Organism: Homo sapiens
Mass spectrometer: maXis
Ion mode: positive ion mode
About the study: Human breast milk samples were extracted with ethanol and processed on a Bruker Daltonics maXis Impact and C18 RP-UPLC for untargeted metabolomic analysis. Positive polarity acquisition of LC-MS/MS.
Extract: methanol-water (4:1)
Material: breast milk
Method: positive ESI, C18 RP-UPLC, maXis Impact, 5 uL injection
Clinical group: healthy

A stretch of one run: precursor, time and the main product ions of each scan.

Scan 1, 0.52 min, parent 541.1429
#m/z	I
277.0005	1000
397.0424	458
337.0215	415
379.0312	347
216.9813	248
280.0482	217
370.0877	213
295.0107	204
234.9911	166
278.0087	160
190.0215	156
377.0478	151
289.0023	135
274.9986	128
398.0424	126
296.0117	125
365.1009	121
258.9869	119
300.9973	115
97.0217	114
319.0143	113
85.0307	99
361.0767	96
337.1016	96
173.9612	91
163.0600	88
198.9750	87
277.0382	87
352.0638	87
252.9823	85
399.0472	85
233.0008	80
228.9777	79
203.9681	78
290.0663	77
174.9649	75

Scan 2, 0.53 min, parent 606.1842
#m/z	I
362.0949	1000
435.1243	683
353.0929	355
200.0441	337
272.0642	336
264.0719	244
281.0675	215
182.0379	155
291.0416	129
332.0834	126
191.0395	93
363.0890	90
249.1554	89
255.0574	87
279.0384	86
381.0810	82
213.0506	74
273.0579	74
436.1227	74
365.1099	73
140.0239	72
284.0413	70
254.0540	65
437.1169	64
359.7491	63
383.0770	63
91.0362	61
281.1151	57
354.0920	57
270.0189	56
245.0536	55
293.0663	55
263.0715	54
331.0308	54
244.0931	53

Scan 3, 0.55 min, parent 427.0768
#m/z	I
279.0386	1000
261.0280	608
189.0060	395
201.0065	250
237.0260	201
195.0150	110
321.0438	106
280.0478	101
116.9948	93
143.9495	91
282.0160	91
177.0109	89
140.9796	87
138.0526	86
161.0289	85
126.0740	80
200.0397	71
153.0007	70
185.0134	70
255.0394	68
289.0160	67
219.0267	66
263.0334	66
272.0619	66
383.0971	66
213.0130	64
243.0248	63
112.9910	62
158.9965	58
210.9673	58
98.9774	57
143.0027	57
155.0013	55

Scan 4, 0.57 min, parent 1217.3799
#m/z	I
362.0963	1000
533.1551	856
365.1049	300
533.6595	247
325.1067	156
876.2900	129
360.1510	93
534.1559	90
343.1233	86
363.0984	79
704.2280	72
704.7294	64
326.1203	46
877.2971	45
709.2139	43
163.0648	41
366.1352	38
281.0700	32
521.0782	31

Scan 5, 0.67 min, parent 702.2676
#m/z	I
362.0954	1000
163.0603	743
365.1067	473
325.1183	257
363.1027	217
145.0513	151
272.0614	126
353.0919	101
344.0833	77
281.0702	77
366.1125	74
263.0599	67
326.1112	63
441.4348	61
344.1155	52
164.0679	51
331.2226	50
422.1124	50
512.9995	48
472.9549	47
343.1228	47
585.1349	44
144.1044	43
269.0086	42
404.9969	42
460.9865	41
138.0588	41
464.9483	40
115.0400	40
181.0730	40
245.0711	39
381.0867	38
538.5225	38
196.9947	37
243.0829	37
200.0441	35

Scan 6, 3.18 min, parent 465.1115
#m/z	I
224.0550	1000
137.0231	358
178.0511	247
225.0575	115
157.0561	62
196.0628	61
292.9580	49
249.9207	42
353.3553	41
292.1528	40
318.8633	39
328.9296	39
84.9627	37
216.8983	37
138.0127	36
215.0638	36
107.0491	35
270.1090	35
304.9149	35
214.9752	34
167.0228	33
371.1531	33
305.3812	32
206.9410	31
286.1702	31
350.8636	31

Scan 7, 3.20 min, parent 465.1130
#m/z	I
224.0553	1000
178.0488	225
137.0236	166
196.0557	100
225.0580	76
304.8810	58
293.0714	51
223.1099	49
226.9463	48
356.9729	47
175.0706	46
249.9415	46
226.0610	44
179.0497	42
355.1405	42
387.8623	41
357.2202	38
207.0714	38
421.0045	37
250.9780	35
426.1245	33
150.0499	33
355.0111	32
206.9600	31
382.3620	30

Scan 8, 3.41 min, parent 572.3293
#m/z	I
183.1495	1000
365.2054	689
211.1464	609
308.1849	412
413.7321	367
252.1128	365
448.2309	344
519.2742	290
282.1853	264
406.2262	256
351.2159	249
366.2056	228
184.1547	202
365.7065	201
205.1173	199
478.3044	183
379.2354	178
110.0717	177
479.3021	173
111.0760	162
212.1025	140
240.1751	127
325.1892	127
334.1871	123
219.1293	118
237.1413	111
476.2262	109
263.1421	108
399.7380	107
475.2296	107
380.1668	106
224.1109	102
265.1296	100
520.2676	97
376.9107	96
269.1749	95

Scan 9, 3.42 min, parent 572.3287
#m/z	I
183.1490	1000
211.1445	657
110.0726	599
282.1814	566
365.2062	463
252.1091	418
448.2314	326
478.3024	302
413.7319	240
377.2372	187
520.2678	182
298.1782	181
308.1870	176
306.1936	168
399.7321	158
414.2348	142
265.1322	139
294.1885	135
519.2676	125
405.2211	125
365.7097	123
253.1185	110
263.1491	106
169.1328	100
361.1606	96
450.3096	96
349.1678	95
224.1140	86
249.1689	86
420.2369	86
335.1871	80
351.1687	79
267.1551	78
138.0691	78
207.0848	76
280.1630	76

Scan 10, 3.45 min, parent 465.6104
#m/z	I
197.1014	1000
116.0707	265
296.1710	233
197.1315	182
416.2350	164
444.2413	154
169.1335	142
185.1258	129
170.1349	127
185.0985	125
140.1046	120
84.0832	106
279.1427	102
285.1993	100
253.1621	99
268.1285	98
311.1722	94
209.1308	92
313.2040	91
171.1140	87
214.1331	86
215.1303	86
138.0539	85
354.8585	84
446.2337	82
256.8988	81
181.0995	78
328.1664	78
156.8875	76
278.9611	76
463.9880	76
347.9836	76
277.0747	74
314.2058	73
356.2365	73
375.3964	71

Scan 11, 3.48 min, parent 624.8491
#m/z	I
622.0279	1000
623.0316	244
540.0055	128
477.9920	46
558.0132	41
475.9994	35

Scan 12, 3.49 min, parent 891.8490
#m/z	I
272.1717	1000
273.1699	187
658.6642	107
226.1212	104
216.1023	99
653.6682	99
379.2019	78
524.2894	73
622.0261	72
138.0535	70
870.4716	69
197.1453	66
773.9488	66
785.4093	65
851.9074	65
654.3540	63
518.9513	62
658.9778	62
857.9462	62
681.8392	60
86.0959	59
171.1134	57
198.1222	56
787.4172	56
580.8423	55
299.1868	54
397.2155	53
718.9236	53
767.3159	53
273.1181	52
668.3745	52
766.7351	52
256.1111	52
609.9617	52
679.6927	52
742.9051	51

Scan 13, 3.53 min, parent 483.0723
#m/z	I
347.0550	1000
325.9480	843
483.0687	668
332.0284	435
348.0628	350
291.0086	233
383.0183	191
364.9974	182
350.0532	167
326.9574	142
309.0155	141
304.0390	138
384.0176	125
426.0233	124
333.0362	122
330.0389	116
344.9568	116
361.9672	113
310.0116	111
343.9654	104
465.0626	101
290.0241	92
305.0385	91
329.0417	91
236.0108	87
300.9401	85
311.0216	84
380.9996	84
292.0093	82
131.0030	82
366.0032	81
315.9691	80
333.9309	77
322.0599	76
335.0196	72
346.9027	71

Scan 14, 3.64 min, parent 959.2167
#m/z	I
286.1750	1000
183.1505	359
211.1439	271
287.1813	171
858.9038	72
858.4045	67
169.1375	43
729.3503	37
385.2441	36
302.1701	34
189.1215	32
86.0959	31

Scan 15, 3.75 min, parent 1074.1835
#m/z	I
286.1776	1000
211.1433	328
183.1472	183
287.1806	94
244.0894	71
171.0867	68
846.0336	68
979.1442	61
385.2389	51
288.1807	49
543.2366	46
505.2735	43
843.1941	43
897.4432	43
161.0920	42
302.1685	42
979.4542	40
383.2397	40
614.8205	40
686.4047	39
979.4921	39
879.4197	39
314.1641	38
849.4857	37
941.1064	37
187.1382	35
812.3492	35
878.4412	35
158.9638	34
185.0548	34
565.2575	34
551.7302	34
987.4473	33
569.3508	32
86.0950	32
645.2499	32

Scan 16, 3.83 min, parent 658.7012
#m/z	I
214.1558	1000
183.1482	847
197.1291	733
405.2149	677
169.1331	592
252.1107	565
448.2276	544
242.1507	494
205.1174	408
211.1426	355
379.1754	351
110.0727	340
280.1664	333
129.0670	322
387.2063	283
136.0743	281
342.6920	272
334.1878	254
230.1128	253
426.2344	252
519.2641	250
601.3300	247
159.1131	245
502.2690	244
261.1246	212
325.1841	198
589.2949	197
170.1353	193
615.3593	192
212.1464	189
388.1977	188
212.1031	180
406.2141	174
169.0974	165
224.1450	159
476.2355	158

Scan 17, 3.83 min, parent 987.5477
#m/z	I
987.5441	1000
242.1509	728
214.1549	653
405.2119	575
862.4690	289
426.2358	234
197.1291	230
387.2018	222
280.1654	193
830.4400	171
866.9792	171
729.4042	168
169.1344	161
785.4447	156
408.2209	155
415.2627	152
863.4822	139
978.5447	137
784.9454	133
978.0300	128
667.3516	128
224.1427	119
979.0483	117
406.2130	116
136.0767	107
211.1422	106
243.1561	103
866.4555	101
448.2301	100
666.3578	99
298.1724	95
427.2368	95
831.4444	91
556.3146	89
589.2995	89
529.2996	87

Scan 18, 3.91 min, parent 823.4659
#m/z	I
199.1789	1000
227.1746	674
596.2774	585
482.2377	544
284.1352	496
823.4634	378
709.3595	365
228.1342	263
485.2312	217
483.2395	214
226.0783	201
183.1137	193
711.4249	170
710.8839	162
258.1086	147
110.0768	145
464.2275	142
712.4022	141
341.2153	136
372.1480	132
243.1088	126
200.1885	125
385.1730	125
454.2960	121
598.3530	114
597.2712	113
420.1970	110
581.2871	108
285.1375	104
622.0356	96
796.4952	95
710.4012	95
87.0985	94
653.8516	92
137.0721	91
340.2570	91

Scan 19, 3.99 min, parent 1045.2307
#m/z	I
243.1080	1000
372.1531	686
485.2343	576
785.4460	411
862.4785	408
280.1651	401
169.1348	399
426.2345	397
572.3251	371
782.9053	365
197.1288	328
784.9382	328
701.3785	297
729.4011	274
226.0824	263
785.9423	262
448.2337	255
415.2549	255
205.1209	252
572.8391	248
740.3744	248
408.2245	243
598.3148	240
701.8792	236
996.0110	233
230.1141	229
666.3624	218
644.8361	216
183.1493	215
211.1455	207
687.3763	204
132.0787	202
486.2338	193
298.1776	193
783.4117	190
464.2238	186

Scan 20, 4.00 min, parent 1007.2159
#m/z	I
371.1911	1000
258.1086	562
426.2328	493
929.9824	417
729.3939	411
863.4733	382
197.1265	364
933.5228	359
230.1093	354
467.2504	351
484.2751	346
725.9025	338
354.1627	330
572.3265	322
415.2574	308
205.1136	305
630.3516	303
448.2326	295
862.4744	287
587.8173	286
439.2636	278
280.1645	274
930.5023	273
939.5316	273
169.1341	271
195.0824	255
353.1844	252
579.3170	252
726.3895	245
645.3546	237
938.5031	234
1007.2086	223
711.3980	219
644.3566	216
413.7271	215
519.2659	215

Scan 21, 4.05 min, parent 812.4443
#m/z	I
228.1335	1000
205.1176	939
211.1438	836
110.0721	730
183.1485	726
729.4025	723
169.1331	719
280.1678	719
356.1964	681
448.2311	582
252.1118	552
757.9114	544
298.1778	537
372.1494	523
572.3293	510
426.2343	487
136.0739	465
485.2340	450
598.3182	431
230.1152	409
468.2076	393
711.4043	376
379.1738	354
701.3876	338
197.1293	313
224.1092	308
744.4150	298
578.2746	296
258.1071	295
666.3560	292
211.1072	292
519.2665	289
694.3827	284
183.1190	282
712.3914	280
101.0740	278

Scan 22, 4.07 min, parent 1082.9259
#m/z	I
598.3245	1000
485.2337	995
862.4759	872
426.2365	854
197.1263	719
666.3608	698
785.4443	685
169.1328	671
729.3993	648
356.1920	639
205.1176	606
758.4231	604
298.1806	595
572.3320	583
839.4484	561
784.9424	555
280.1656	552
577.3055	547
372.1566	536
230.1119	527
1052.5667	525
863.4777	521
1082.9204	501
448.2261	494
839.9548	491
711.4059	486
252.1075	484
211.1458	475
691.3519	473
183.1495	448
315.2006	437
701.3758	432
228.1345	425
1053.0638	422
408.2284	419
785.9370	412

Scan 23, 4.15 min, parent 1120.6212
#m/z	I
785.4391	1000
784.9413	933
862.4760	931
199.1793	834
426.2381	823
711.4031	691
598.3203	688
485.2361	676
572.3289	595
863.4827	584
243.1106	583
729.4000	573
814.4615	569
1120.6318	568
227.1754	558
197.1284	558
470.2740	511
448.2296	454
896.4921	451
415.2553	448
1100.1077	448
169.1350	444
933.5142	434
205.1170	431
372.1517	404
341.2177	392
814.9569	377
895.9965	363
866.4745	358
572.8376	350
896.9950	348
994.5547	346
280.1659	337
211.1445	333
757.9199	304
694.3757	303

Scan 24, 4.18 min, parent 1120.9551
#m/z	I
415.2541	1000
227.1760	937
784.9371	933
862.4713	922
598.3182	872
785.4413	811
205.1163	779
426.2324	760
298.1721	718
572.3288	702
448.2269	680
199.1819	674
341.2176	579
243.1079	571
758.4238	567
197.1296	548
1120.9570	540
933.5193	532
372.1541	530
757.9267	528
895.9921	517
785.9575	512
469.2765	506
577.3090	483
581.2917	480
1109.1034	460
280.1667	455
694.3830	452
814.4697	443
896.4927	436
252.1137	427
572.8322	402
169.1344	400
408.2227	391
711.4060	378
485.2389	373

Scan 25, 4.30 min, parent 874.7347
#m/z	I
199.1801	1000
227.1762	870
183.1499	387
280.1647	274
211.1419	250
448.2293	240
205.1191	207
862.4755	201
282.1812	187
252.1102	184
729.3973	183
169.1335	162
110.0726	161
572.3272	150
197.1285	145
243.1093	139
372.1564	138
485.2337	131
572.8308	123
356.1918	121
365.2052	116
694.3832	116
86.0991	111
340.2608	108
230.1126	106
200.1837	106
863.4877	99
426.2336	98
228.1313	96
379.1745	96
577.3159	96
519.2654	90
456.2751	90
598.3160	90
730.4070	89
415.2547	86

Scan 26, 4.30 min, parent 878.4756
#m/z	I
227.1752	1000
199.1813	888
183.1489	310
110.0720	208
228.1794	202
86.0970	180
205.1194	179
228.1333	175
243.1094	146
711.4018	140
878.4658	133
200.1836	131
372.1537	131
211.1452	131
485.2393	128
340.2607	122
415.2527	118
355.1263	117
862.4797	114
212.1032	113
729.4017	112
598.3238	110
298.1791	110
282.1804	109
454.3019	107
252.1089	107
341.2179	98
694.3753	94
280.1644	93
448.2346	89
821.4203	80
183.1107	78
169.1346	78
858.4503	77
325.1847	75
379.1685	74

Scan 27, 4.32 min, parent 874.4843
#m/z	I
227.1757	1000
199.1801	981
211.1443	443
448.2282	381
729.4053	373
183.1487	371
110.0717	342
205.1182	324
415.2524	320
280.1660	309
243.1092	301
252.1065	290
169.1355	288
711.4089	263
862.4792	256
372.1537	249
365.2078	247
197.1292	241
694.3735	211
282.1795	201
226.0806	199
469.2731	198
230.1140	193
572.3277	188
356.1918	175
581.2886	170
86.0981	167
485.2375	167
211.1052	161
341.2184	160
258.1091	150
405.2211	148
804.4313	148
228.1774	144
577.3068	142
598.3264	142

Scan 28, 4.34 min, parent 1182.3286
#m/z	I
298.2130	1000
185.1286	661
1143.6573	465
862.4753	337
1144.6555	299
784.9409	280
426.2392	263
157.1347	235
785.4451	228
411.2975	196
1182.3336	185
863.4802	184
197.1281	174
415.2564	172
298.1783	162
572.3281	157
866.9793	154
1121.6925	151
169.1329	150
988.5636	145
448.2303	145
782.4346	142
1145.6520	134
895.5263	132
906.5266	132
577.3113	132
299.2143	130
525.3360	129
636.3676	128
933.5158	127
666.3586	126
572.8292	121
729.3976	121
1008.6161	117
186.1301	112
691.3569	111

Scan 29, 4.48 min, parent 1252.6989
#m/z	I
228.1339	1000
200.1394	844
1143.6520	807
327.2027	762
1144.6539	575
862.4846	569
785.4477	541
426.2326	430
309.1961	375
169.1324	373
325.1892	369
197.1288	309
863.4864	306
767.9296	304
448.2276	294
784.9417	293
572.3294	271
729.4003	244
1145.6522	235
880.5217	226
572.8353	207
823.9681	193
396.2206	188
666.3497	182
824.4741	182
310.1911	179
509.3098	176
282.1805	173
1138.6339	170
280.1664	169
229.1389	169
298.1792	167
183.1127	165
379.1716	162
691.3550	160
210.1262	158

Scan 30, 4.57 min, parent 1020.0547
#m/z	I
396.2231	1000
169.1332	936
325.1866	928
197.1298	583
977.7775	418
977.5312	393
143.1162	392
509.3058	357
622.3864	347
110.0706	325
572.3274	294
183.1467	287
326.1904	283
171.1142	256
214.1543	255
729.4105	244
977.2761	238
268.1654	226
973.7722	209
334.1881	200
448.2311	196
973.5365	193
566.3286	188
397.2293	175
510.3127	174
313.1899	173
862.4815	173
572.8337	173
282.1807	172
200.1010	164
863.4840	162
205.1205	162
211.1435	161
252.1108	161
365.2051	160
280.1637	153

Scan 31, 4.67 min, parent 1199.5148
#m/z	I
1143.6526	1000
354.1763	750
1144.6492	604
323.1704	566
889.5266	529
226.1195	506
280.1634	488
572.3267	467
183.1513	445
744.4286	420
211.1433	401
426.2308	385
298.1757	380
784.9406	372
572.8306	369
862.4788	363
890.0290	350
226.1578	329
785.4453	307
453.2446	302
729.4072	279
157.1351	268
230.1125	266
197.1270	260
408.2207	256
448.2360	256
243.1432	255
711.4102	244
666.3610	238
863.4846	236
890.5220	229
315.2029	225
185.1268	206
325.1879	204
691.3522	200
552.3099	197

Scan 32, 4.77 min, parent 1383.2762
#m/z	I
226.1177	1000
436.2541	779
663.3849	609
323.1737	599
200.1388	548
1143.6470	545
587.3362	521
1286.7467	476
453.2485	416
228.1352	393
1144.6521	392
862.4796	382
552.3177	381
1287.7463	363
624.3645	336
426.2328	321
784.9444	310
785.4442	301
511.2826	292
587.8316	291
533.3074	271
211.1428	270
280.1653	253
572.3316	245
551.8162	240
542.8147	234
572.8243	228
863.4795	226
729.4108	221
646.3569	219
298.1759	217
408.2586	215
324.1740	213
664.3845	213
354.1799	205
183.1487	204

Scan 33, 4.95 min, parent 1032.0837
#m/z	I
458.2603	1000
226.1180	797
436.2544	305
893.5103	285
183.1484	261
115.0896	145
601.3034	145
198.1191	142
339.2142	141
452.2829	140
459.2694	139
598.3128	130
327.1695	124
339.1847	108
895.5390	105
233.1492	105
199.1443	103
668.4017	96
1017.5755	95
669.4254	95
697.3521	91
937.9952	91
409.2580	91
230.1120	88
136.0734	85
440.2397	85
437.2550	82
324.1750	78
442.2480	77
453.2542	76
910.5138	75
662.3549	75
211.1448	72
581.3049	72
973.1516	72
195.1488	71

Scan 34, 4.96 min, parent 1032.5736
#m/z	I
458.2608	1000
226.1204	961
183.1495	434
436.2574	259
211.1445	249
440.2642	226
327.1657	193
893.5074	191
459.2610	169
894.5153	169
697.3663	154
323.1719	150
227.1246	147
441.2466	146
343.1957	146
846.1373	146
470.2444	143
452.2906	136
212.1054	116
110.0725	114
240.1003	107
198.1234	105
328.1722	105
339.1960	101
230.1114	100
171.1459	96
437.2625	88
460.2488	88
341.2566	86
409.2569	84
912.5510	84
662.4288	83
599.3076	81
713.9586	79
564.2786	77
200.1488	76

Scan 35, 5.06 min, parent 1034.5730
#m/z	I
226.1181	1000
211.1446	425
226.1534	276
354.1787	237
624.3716	226
453.2457	203
198.1246	202
339.2018	185
309.1625	171
183.1509	159
323.1690	151
233.1288	135
184.1513	133
470.2455	133
101.0700	129
646.8716	129
382.2155	127
212.1388	126
453.2868	120
367.2338	119
227.1174	117
533.3114	113
511.2731	111
436.2521	108
501.2741	106
120.0807	103
524.3298	101
572.8397	101
324.2311	100
519.2876	100
663.3856	97
625.3680	96
601.2939	96
889.5549	92
795.4320	91
785.4365	90

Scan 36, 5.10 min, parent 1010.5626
#m/z	I
226.1197	1000
211.1428	486
565.2966	479
267.1348	391
183.1510	361
366.2037	344
341.1843	332
101.0699	311
511.2916	244
354.1789	233
862.4589	222
396.2249	199
470.2362	191
494.2582	186
572.3260	186
729.3998	184
598.3038	169
181.0996	167
298.1717	161
280.1696	159
679.3918	153
86.0992	150
339.2021	150
294.1810	150
227.1250	142
426.2393	138
184.1527	137
509.3090	137
261.1217	135
309.1602	134
740.3715	134
136.0754	133
697.3821	131
666.3613	130
470.2691	124
485.2305	124

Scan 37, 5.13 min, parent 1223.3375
#m/z	I
488.2528	1000
268.1271	534
399.2248	514
381.2143	484
278.1168	370
286.1418	321
489.2527	258
1223.3339	248
183.1483	237
371.2252	197
211.1432	190
616.3148	181
226.1230	166
507.2195	165
147.0776	149
339.2031	116
342.1815	114
1060.5786	110
490.2556	108
372.2349	100
157.0972	100
363.2058	97
382.2124	95
453.2856	89
269.1347	82
245.1270	77
436.2501	77
470.2298	76
400.2284	75
906.4498	72
185.0923	70
905.4359	70
845.4335	68
353.2131	68
322.1778	67
598.3055	67

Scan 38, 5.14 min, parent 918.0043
#m/z	I
268.1297	1000
488.2554	775
226.1196	706
211.1454	702
278.1182	674
183.1489	647
286.1407	513
381.2151	423
354.1787	314
399.2247	309
507.2187	296
323.1679	292
147.0757	290
198.1248	256
217.1373	247
185.0910	245
382.2195	234
452.2833	214
294.1821	211
624.3727	199
489.2566	197
910.1643	193
245.1293	192
371.2287	180
157.0983	176
363.2017	176
598.3026	173
339.2002	172
436.2532	168
110.0717	165
261.0902	163
212.1404	162
470.2480	162
697.3600	162
242.1462	155
353.2166	153

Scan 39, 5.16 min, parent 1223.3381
#m/z	I
488.2526	1000
399.2224	568
268.1293	554
211.1426	501
381.2113	489
278.1176	402
286.1425	378
489.2566	351
1223.3483	333
226.1201	293
183.1482	256
507.2222	229
371.2280	228
342.1863	201
269.1304	187
470.2441	156
147.0759	153
598.3011	150
185.0933	145
287.1475	139
452.2792	133
324.2305	129
382.2135	125
1060.6353	117
377.2139	114
400.2376	110
490.2534	108
511.2836	104
363.2027	100
488.3188	97
732.3224	94
436.2518	93
197.1392	93
339.2099	91
616.3110	91
212.1445	90

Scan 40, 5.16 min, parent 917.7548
#m/z	I
226.1185	1000
268.1293	740
211.1433	703
488.2564	623
183.1488	566
381.2124	435
286.1403	413
354.1770	316
399.2242	311
436.2547	290
507.2231	284
278.1161	248
339.2049	248
147.0769	231
371.2284	224
198.1228	222
217.1307	218
185.0936	203
624.3672	195
226.1586	168
489.2520	163
323.1708	157
862.4740	151
86.0982	150
169.1319	149
212.1423	148
453.2484	147
110.0715	143
324.2307	143
697.3716	136
157.0965	135
511.2875	132
382.2119	130
598.3018	129
230.1127	126
342.1826	122
